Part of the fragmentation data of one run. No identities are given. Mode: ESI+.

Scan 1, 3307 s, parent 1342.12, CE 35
1290.8406(10000)
1051.4786(7852)
1066.3162(7183)
1314.0544(5522)
491.1270(3933)
1282.2145(3853)
1242.2991(3188)
1311.3218(2981)
376.7039(1871)
939.1311(1864)

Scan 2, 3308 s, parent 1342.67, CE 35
737.7131(10000)
987.9570(4980)
1134.9365(3921)

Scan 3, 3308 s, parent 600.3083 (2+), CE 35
735.5092(10000)
709.4240(9951)
1034.5911(6191)
491.3809(5405)
465.2663(4985)
935.4207(3782)
1049.6202(2791)
1048.5288(2607)
806.2391(2227)
775.4370(2191)
394.2033(2000)
874.4849(1982)
517.7294(1793)
525.4321(1497)
776.5875(1378)
1050.6675(1248)
295.1321(1038)
875.5309(981)

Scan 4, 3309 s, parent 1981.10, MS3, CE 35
1949.7620(10000)
1978.8298(1858)
1939.7354(1158)
1954.4768(1010)
1930.5220(913)
1921.9058(746)
1951.6597(601)
1925.4763(497)
1956.4714(470)
1862.6604(461)
1814.4380(356)
1972.2849(336)
1961.1946(331)
1808.4834(313)
1842.1487(242)
1958.7566(240)
1964.4045(212)
1937.0056(204)

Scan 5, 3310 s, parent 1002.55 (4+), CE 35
1956.3641(10000)
1998.7821(8696)
1984.1028(4402)
1987.2317(3945)
1997.1234(3589)
1992.5397(1892)
1183.5656(1788)
968.0341(1646)
1991.8616(1571)
1994.7701(1519)
969.8350(1472)
1879.2926(1312)
1918.0067(1229)
1013.8601(1124)
1908.9069(1111)
1039.7450(1107)
1345.3931(1099)
1921.1453(810)

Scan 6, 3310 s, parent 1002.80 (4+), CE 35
1996.0060(10000)
1987.4425(6421)
968.3047(4905)
969.3765(3396)
1997.9198(3386)
959.4918(3289)
1965.5852(3079)
1802.5668(2571)
1980.8557(2539)
1948.0834(2251)
1911.8088(1989)
1039.2013(1752)
1974.4587(1729)
1917.3782(1704)
1979.2776(1565)
1483.9204(1493)
1977.9607(1490)
1136.0699(1469)

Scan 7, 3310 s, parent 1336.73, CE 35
1252.3933(10000)
1317.7507(4517)

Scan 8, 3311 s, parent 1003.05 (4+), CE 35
1966.0941(10000)
1992.3557(7593)
1982.4569(4949)
965.0675(3872)
1988.8580(3677)
969.7672(3352)
1985.2727(3325)
983.5067(3242)
1990.3302(3210)
1975.9022(3091)
1484.6227(2607)
1977.5731(2266)
1987.9908(2001)
1236.1052(1927)
968.0958(1840)
959.5974(1589)
1943.2858(1466)
969.0981(1464)

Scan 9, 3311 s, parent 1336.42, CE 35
1102.9778(10000)
853.4641(7334)

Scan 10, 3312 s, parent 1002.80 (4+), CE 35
1954.3259(10000)
1991.5055(1749)
1986.4695(1589)
1952.8671(1353)
1911.6053(953)
1959.9182(914)
1973.7408(821)
1999.2701(771)
1988.1781(674)
1892.9119(670)
1997.7677(603)
1982.9905(536)
1956.2273(487)
1927.0687(471)
1987.4205(417)
1976.5692(380)
1939.5681(368)
1945.5642(337)

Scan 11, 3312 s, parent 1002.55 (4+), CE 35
1961.2421(10000)
1999.2703(8560)
1932.3606(7397)
1952.6018(6831)
1941.6058(6426)
1956.1410(6421)
1992.3395(6250)
1851.8932(6123)
1907.1248(5308)
1901.6483(5127)
1985.2345(4690)
1990.6752(4634)
1973.4843(4246)
1955.2941(4202)
1928.1234(3218)
1906.0441(2935)
1983.9524(2864)
1968.3641(2815)

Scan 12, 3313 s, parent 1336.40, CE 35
1279.5410(10000)
1278.8114(8550)
1204.0308(8208)

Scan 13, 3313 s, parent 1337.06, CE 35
1304.3108(10000)
550.6725(8237)
1235.6765(5288)
1232.2593(2798)
609.0131(2004)

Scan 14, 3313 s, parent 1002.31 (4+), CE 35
1999.0409(10000)
1976.8479(1151)
1941.9827(1032)
1938.8435(889)
1972.6927(742)
1922.8468(583)
1079.8461(549)
1970.7819(518)
1931.1399(484)
1964.8370(410)
1988.2020(385)
1974.7209(360)
965.0073(310)
1813.9930(259)
1967.0475(230)
1932.2242(217)
1981.2034(186)
941.5398(172)

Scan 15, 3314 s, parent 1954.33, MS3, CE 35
1943.8679(10000)
1847.2080(6484)
1902.1050(4844)
1882.7637(2576)
1889.5627(1926)
1950.7637(1124)
1876.4653(1120)
1916.5530(1062)
1726.0222(989)
1881.7175(919)
1922.6157(915)
1899.7639(745)
1857.6086(742)
1900.6736(658)
1939.9666(635)
1897.1682(619)
1940.9897(591)
1912.5198(569)

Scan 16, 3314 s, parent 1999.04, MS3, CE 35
1992.0083(10000)
1954.4377(7354)
1873.7654(3010)
1952.7632(2920)
1994.0369(2434)
1997.5286(2423)
1972.0427(1597)
1958.8213(1455)
1826.8071(1221)
1996.8782(984)
1978.1768(718)
1986.3040(640)
1928.8323(572)
1970.7708(541)
1917.3459(430)
1994.9558(406)
1979.9580(373)
1926.6011(313)

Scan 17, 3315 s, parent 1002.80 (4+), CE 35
1982.0485(10000)
1983.1796(7036)
1998.0697(3701)
1986.9047(1582)
1975.9587(782)
1937.8478(620)
984.1926(583)
1985.4110(582)
1996.0243(482)
1959.2356(441)
1979.1438(424)
1948.7535(414)
1922.0365(347)
1934.1405(281)
1988.0157(275)
1953.0404(275)
1946.1517(266)
1883.4226(254)

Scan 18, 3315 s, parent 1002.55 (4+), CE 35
1988.2938(10000)
1984.3635(6992)
1987.3417(5293)
1913.6062(4805)
1986.3142(4319)
1846.1620(3696)
1996.9221(2283)
1975.2045(2269)
1976.6747(1781)
1924.2482(1221)
1994.0348(736)
1962.2094(607)
1951.4462(511)
1883.9110(427)
1961.4708(408)
1991.7311(387)
1998.9154(340)
1982.2346(286)

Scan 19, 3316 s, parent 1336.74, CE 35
1318.9471(10000)
1287.1577(8501)

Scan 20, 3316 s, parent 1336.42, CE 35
600.7926(10000)
660.0410(6982)
1109.7996(2898)

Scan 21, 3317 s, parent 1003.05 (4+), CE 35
1960.2662(10000)
1985.0114(6719)
1926.3204(5630)
1993.9857(5215)
1992.8221(4971)
1964.9421(4275)
1983.7247(3672)
1968.1901(3206)
1939.1083(2920)
1997.3289(2786)
1963.5341(2742)
969.5896(2642)
965.3958(1996)
1983.0930(1813)
1982.3861(1714)
1986.0858(1625)
1972.0472(1313)
1909.3424(1294)

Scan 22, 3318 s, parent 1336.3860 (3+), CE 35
1990.9553(10000)
1894.5919(5972)
1962.8219(4138)
1872.5281(3911)
1996.1132(3413)
1997.1071(3203)
1891.9015(2905)
1968.4108(2551)
1952.1439(2355)
1980.6373(2316)
1930.2902(1752)
1960.1990(1603)
1998.4030(1389)
1919.8148(1300)
1948.6993(1279)
1974.0072(1186)
1921.8162(1154)
1866.5437(1107)

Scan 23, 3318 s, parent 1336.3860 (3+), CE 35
1970.1976(10000)
1997.4054(4443)
1949.5851(3882)
1972.7484(3789)
1980.4417(3291)
1909.1217(3242)
1977.6198(2993)
1991.2131(2124)
1974.4491(1990)
1931.5945(1713)
1938.9651(1534)
1752.9977(1256)
1945.2877(1251)
1959.3314(1174)
1923.5123(1171)
1934.6746(818)
1812.1326(749)
1963.7072(745)

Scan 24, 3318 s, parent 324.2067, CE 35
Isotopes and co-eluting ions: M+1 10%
268.1637(10000)
212.1324(269)
306.3192(139)

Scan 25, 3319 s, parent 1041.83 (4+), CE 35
1963.7585(10000)
1989.6019(8037)
1949.8226(2520)
1987.6500(1318)
1894.0861(1203)
1973.3392(1020)
1959.4608(964)
1944.5597(904)
1995.7394(872)
1935.4836(800)
1852.1561(654)
1999.2640(588)
1752.7374(560)
1974.2562(486)
1998.2369(449)
1988.5907(398)
1990.9939(397)
1874.2240(381)

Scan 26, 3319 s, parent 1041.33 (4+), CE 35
1920.5009(10000)
1941.3333(8120)
1977.9840(4885)
1974.1903(4753)
1999.3983(4512)
1975.0778(3909)
1849.0077(3877)
1998.6664(2920)
1995.2643(2690)
1934.5875(2686)
1953.9625(1932)
1992.2083(1699)
1935.4252(1625)
1971.1276(1606)
1967.0182(1591)
1997.3353(1290)
1951.2853(1256)
1996.6365(1061)

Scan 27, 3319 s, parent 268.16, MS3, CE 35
212.0634(10000)
252.1408(632)

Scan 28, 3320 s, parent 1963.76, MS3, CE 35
1931.4880(10000)
1842.6301(2595)
1904.7334(2242)
1830.3911(1610)
1900.1443(1454)
1952.0657(1398)
1941.4868(969)
1905.7805(943)
1956.8835(806)
1911.6929(797)
1930.4644(769)
1928.3699(576)
1943.6880(576)
1705.9392(562)
1955.4082(453)
1944.5830(421)
1725.2043(360)
1890.0098(327)

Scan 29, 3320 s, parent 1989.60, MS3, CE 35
1904.5681(10000)
1908.6116(9956)
1905.5923(9014)
1974.6230(6855)
1972.5913(6719)
1949.9255(6562)
1962.9563(6045)
1853.8105(4612)
1933.4619(4463)
1983.9832(3606)
1968.3469(3530)
1910.1321(3103)
1896.6868(2827)
1986.9702(2817)
1945.4944(2686)
1953.4414(2646)
1876.6023(2197)
1916.3875(2079)

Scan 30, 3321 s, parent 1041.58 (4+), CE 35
1999.9104(10000)
1976.7581(6782)
1999.2684(4980)
1929.7396(4116)
1994.5154(3645)
1987.2799(2917)
1955.7683(1738)
1983.3798(1733)
1909.9698(1522)
1986.5256(1348)
1949.4407(1235)
1359.9670(1105)
1936.2107(1040)
1993.2626(1012)
1972.5157(806)
1483.7842(762)
1919.1512(751)
1947.7240(744)

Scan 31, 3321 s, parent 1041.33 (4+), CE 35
1923.4691(10000)
1999.4202(6172)
1969.8829(3135)
1991.7595(2649)
1975.6798(1884)
1987.3684(1853)
1917.2776(1361)
1998.7152(1186)
1159.0983(1138)
1921.9213(1130)
1962.0519(1123)
1753.9236(1081)
1994.9716(1045)
854.1853(1018)
1974.1478(978)
1897.0612(964)
1156.0154(823)
1420.1708(768)

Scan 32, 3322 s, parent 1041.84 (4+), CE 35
1932.3367(10000)
1996.0233(4707)
1992.1122(2455)
1974.0419(2217)
1943.2151(2081)
1989.6141(1882)
1901.2726(1616)
1952.6071(1613)
1980.3800(1335)
1987.5281(1305)
1946.0179(1199)
1960.1248(1058)
1867.0538(970)
1975.3605(966)
1997.1409(935)
969.5652(910)
1158.0134(768)
1955.6215(759)

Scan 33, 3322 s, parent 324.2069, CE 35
268.1727(10000)
212.0739(312)

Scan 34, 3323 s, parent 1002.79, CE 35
969.5303(10000)
965.1533(5864)
968.2261(4778)
712.0753(4521)
948.0027(2546)
903.2534(2272)
913.8140(1852)

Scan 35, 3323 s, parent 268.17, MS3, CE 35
212.0565(10000)
252.2302(611)

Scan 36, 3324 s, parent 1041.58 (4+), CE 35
1974.5790(10000)
1996.3539(9458)
1995.3453(6421)
1841.7587(6025)
1981.4108(5928)
1978.1532(4854)
1991.4338(4158)
1929.1080(3601)
1960.6241(3259)
1945.0917(3098)
1979.5902(2452)
1998.4264(1819)
1950.7235(1636)
1939.6237(1611)
458.9373(1442)
1184.3051(1279)
989.3281(1217)
1696.0925(1169)

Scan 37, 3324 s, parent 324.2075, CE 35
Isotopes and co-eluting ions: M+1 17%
268.1140(10000)
212.1378(400)

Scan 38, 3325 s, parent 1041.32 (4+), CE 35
1919.9657(10000)
1850.9833(3953)
1894.7468(3723)
1999.7589(3608)
1890.2877(3352)
1987.6466(2952)
1972.3053(2727)
1903.4241(2095)
1648.3590(1846)
1921.5154(1389)
1983.4417(1263)
1984.4291(1223)
1962.8622(1185)
1991.1208(1172)
1928.5194(941)
1891.6625(671)
1992.5961(529)
1023.3462(498)

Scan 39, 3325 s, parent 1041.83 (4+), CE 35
1986.7214(10000)
1978.2211(3872)
1930.9657(1749)
1946.0148(1548)
989.7625(1267)
1935.6068(1041)
1961.8112(1024)
1963.5099(938)
1903.9187(897)
1983.0419(690)
1951.4537(680)
1896.9122(672)
1994.2333(634)
1996.4132(587)
1936.4763(515)
1973.5769(455)
1988.8723(453)
1918.0111(450)

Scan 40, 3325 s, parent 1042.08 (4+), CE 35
1993.1964(10000)
1922.6687(5522)
1890.2145(5400)
1984.5895(3496)
1989.8719(3262)
1943.8641(2188)
1955.0070(1821)
1921.7435(1798)
1859.0680(1721)
989.9370(1677)
1999.4236(1603)
1938.3376(1526)
1927.8837(1515)
1978.7557(1489)
1976.8607(1416)
1950.3738(1362)
1996.4475(1134)
1829.9802(1068)

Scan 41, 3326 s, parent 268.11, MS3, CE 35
212.1111(10000)
252.1942(780)

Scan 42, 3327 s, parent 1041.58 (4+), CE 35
1943.2728(10000)
1987.6910(8423)
1981.4906(6079)
1988.5311(5415)
1985.7825(4785)
1996.7249(4260)
1951.0442(3071)
1955.4568(2532)
1991.5559(2440)
922.7621(2021)
1962.5510(1910)
1967.1918(1759)
1948.8373(1337)
1126.3169(1027)
1989.6698(997)
954.4583(949)
1065.7384(797)
1951.8019(729)

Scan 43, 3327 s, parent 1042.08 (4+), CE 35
1991.4041(10000)
1984.1986(1654)
1992.8492(1060)
1969.8381(847)
1961.7997(653)
1863.6008(497)
1887.3904(388)
998.0024(329)
1937.4735(261)
990.2119(200)
1994.9718(194)
1954.2814(175)
1259.5619(120)
1856.1243(102)
1968.1925(101)
1942.4426(101)

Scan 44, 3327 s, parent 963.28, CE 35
934.0876(10000)
943.3631(3445)
919.6973(2769)
797.7369(2316)
921.5728(1461)
900.2011(1456)
929.1487(1169)
946.5938(1137)
432.8488(994)
769.7152(982)
732.2360(963)
742.6979(942)
547.7392(905)
902.2064(884)
935.0601(828)
898.5562(824)
853.5595(804)
654.6398(796)

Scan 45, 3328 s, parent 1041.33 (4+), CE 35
1997.3893(10000)
1915.3123(3289)
1952.2644(2637)
1984.1765(1191)
1998.0756(1161)
1009.1338(370)
1937.7411(353)
1027.9658(343)
1940.0682(332)
1936.3826(286)
1794.6809(278)
1969.5281(271)
1888.5916(268)
1925.0037(254)
1974.7766(254)
720.2510(248)
1981.5284(224)
1947.9755(214)

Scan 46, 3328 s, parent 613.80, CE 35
354.0165(10000)
337.1957(6479)
595.3370(4866)
596.3981(4031)
294.7137(3357)
569.4657(3318)
439.4524(2808)
567.2569(2576)
345.3285(2549)
451.4355(2292)
572.8890(2043)
577.6609(1968)
375.1824(1423)
325.7889(1365)
353.1866(1306)
568.0139(1279)
535.3552(1276)
533.0362(1088)

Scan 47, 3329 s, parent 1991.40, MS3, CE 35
1987.8494(10000)
1970.6609(8623)
1939.5916(7749)
1976.8503(3931)
1960.7671(3811)
1989.2900(2935)
1903.2983(2563)
1957.2871(1730)
1986.4768(1338)
1955.9333(1238)
1941.6257(1150)
1936.3508(1118)
1893.1755(972)
1951.2754(959)
1875.4585(594)
1980.2581(556)
1979.5735(520)
1084.8325(485)

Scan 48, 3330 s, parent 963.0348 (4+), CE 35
1972.8058(10000)
933.9858(6479)
1971.3352(5942)
1907.6707(5732)
900.2538(5527)
1954.8665(5337)
1959.1823(5015)
1931.9181(4907)
1207.1896(4719)
1137.2678(4187)
1845.6437(3811)
1977.3473(3640)
1968.6774(3594)
1946.0616(3372)
1999.8973(3230)
1995.7703(3066)
1979.3729(3030)
1992.7585(3020)

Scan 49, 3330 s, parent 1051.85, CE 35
1036.2911(10000)
913.2493(9238)
892.2455(7954)
995.9761(7300)
1033.5417(7124)
707.7620(5791)
930.9669(5669)
903.6465(4607)
905.1432(4434)
638.2401(3711)
659.8849(3074)
987.2125(2642)
668.4745(2144)

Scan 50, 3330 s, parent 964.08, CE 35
934.2300(10000)
900.5651(3750)
919.4286(3027)
898.8793(1982)
906.2482(1591)
905.6476(1493)
920.0330(1390)
901.2783(1021)
862.4420(905)
854.0646(844)
742.5151(787)
867.6801(711)
914.7770(702)
857.6144(701)
633.2031(647)
441.3943(623)
731.3692(623)
779.3932(598)

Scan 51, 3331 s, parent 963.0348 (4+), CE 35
1999.0070(10000)
1978.3353(8750)
1964.8514(8130)
933.7220(5547)
1207.2625(5522)
1975.5500(4949)
1137.2666(3784)
1980.5769(3108)
900.3325(2477)
1912.3234(2330)
905.6257(2239)
1941.4781(1932)
1036.8951(1879)
1378.5753(1847)
1891.4359(1801)
1036.2454(1603)
1293.5045(1577)
919.3673(1512)

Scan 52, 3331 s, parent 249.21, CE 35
172.9954(10000)
114.8935(2761)
174.9532(1086)
231.0805(996)
203.1009(893)
147.0576(448)
228.2685(385)
125.0629(381)
174.1294(335)
117.0466(323)
231.9680(267)
230.1927(246)
221.2298(240)
185.1326(171)
132.9702(134)

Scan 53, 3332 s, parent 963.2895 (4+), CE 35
1207.6172(10000)
1991.8422(9805)
934.0136(7690)
1137.2996(5850)
1037.0900(5376)
1967.3619(4199)
1959.3680(4089)
1955.1268(3530)
900.3688(3279)
1195.4951(3000)
1918.9041(2671)
919.2143(1936)
1378.6102(1782)
1990.1610(1772)
919.8797(1765)
1916.7136(1759)
1935.0668(1593)
1919.7855(1499)

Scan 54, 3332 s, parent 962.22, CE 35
937.8487(10000)
640.4783(2563)
863.9036(2290)
840.8950(2048)
888.1341(1804)
498.2720(1620)
941.2327(1355)
343.0506(1225)
309.9380(1113)
333.8926(629)

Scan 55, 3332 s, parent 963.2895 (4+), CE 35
1920.2875(10000)
1971.9778(3708)
1952.4359(3064)
1087.9619(2498)
1808.9231(2468)
900.2815(2418)
1991.4856(1974)
933.8410(1866)
1968.6989(1533)
905.6553(1509)
1207.2478(1503)
1942.0480(1345)
920.1733(1116)
1923.3615(1097)
1078.5031(1025)
806.7296(966)
1953.6190(950)
1894.5231(897)

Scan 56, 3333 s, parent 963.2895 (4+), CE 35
1990.3448(10000)
1949.9769(2527)
1207.3118(1700)
919.5156(977)
1137.6012(974)
1037.2139(904)
934.0239(865)
1972.5120(712)
1987.2893(547)
1913.0197(494)
1024.1860(493)
1152.0527(489)
1960.4518(467)
1147.8513(412)
1986.6576(412)
1906.6476(383)
1938.8134(333)
905.7355(323)

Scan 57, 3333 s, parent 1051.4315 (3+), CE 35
1978.2830(10000)
1997.3202(7495)
1896.9896(3804)
1989.0179(2573)
1974.9828(2122)
1963.0027(1945)
1999.7328(1547)
1969.0120(867)
1995.7001(833)
1325.4825(698)
1972.6681(644)
1754.8845(538)
1998.1208(518)
1940.5388(515)
1134.3107(476)
1979.4465(424)
1927.6112(414)
1964.5569(411)

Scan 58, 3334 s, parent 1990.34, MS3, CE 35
1983.4172(10000)
1978.0647(6440)
1984.3367(3186)
1902.8708(2299)
1981.8503(1414)
1917.5476(1248)
1766.4880(875)
1841.9404(808)
1931.8372(797)
1939.9651(649)
1821.9297(624)
1972.6355(542)
1968.4773(496)
1961.2830(494)
1959.5957(490)
1966.9026(477)
1958.3528(465)
1985.5498(461)

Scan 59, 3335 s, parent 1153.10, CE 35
1130.4789(10000)
1053.5963(9372)
610.7737(8911)
455.3597(8782)
667.7216(7602)
1091.0751(6150)
1035.7987(5775)
749.9800(4520)
1055.0991(4274)
1134.7197(4070)
730.6480(2984)
1018.3875(2835)
907.2472(2207)
1117.6650(1972)

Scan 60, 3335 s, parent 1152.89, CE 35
1007.8713(10000)
1053.7728(6699)
900.6523(3394)
730.6725(1879)
822.5898(1625)
1006.5747(1365)
1036.7742(1333)
947.5725(1080)
1135.9680(905)
918.3418(652)
882.0096(624)

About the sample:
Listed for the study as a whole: food metagenome, blank sample
Instrument: LTQ-FT (Thermo Fisher Scientific)
Run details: organism: food metagenome; food: Yogurt
Project: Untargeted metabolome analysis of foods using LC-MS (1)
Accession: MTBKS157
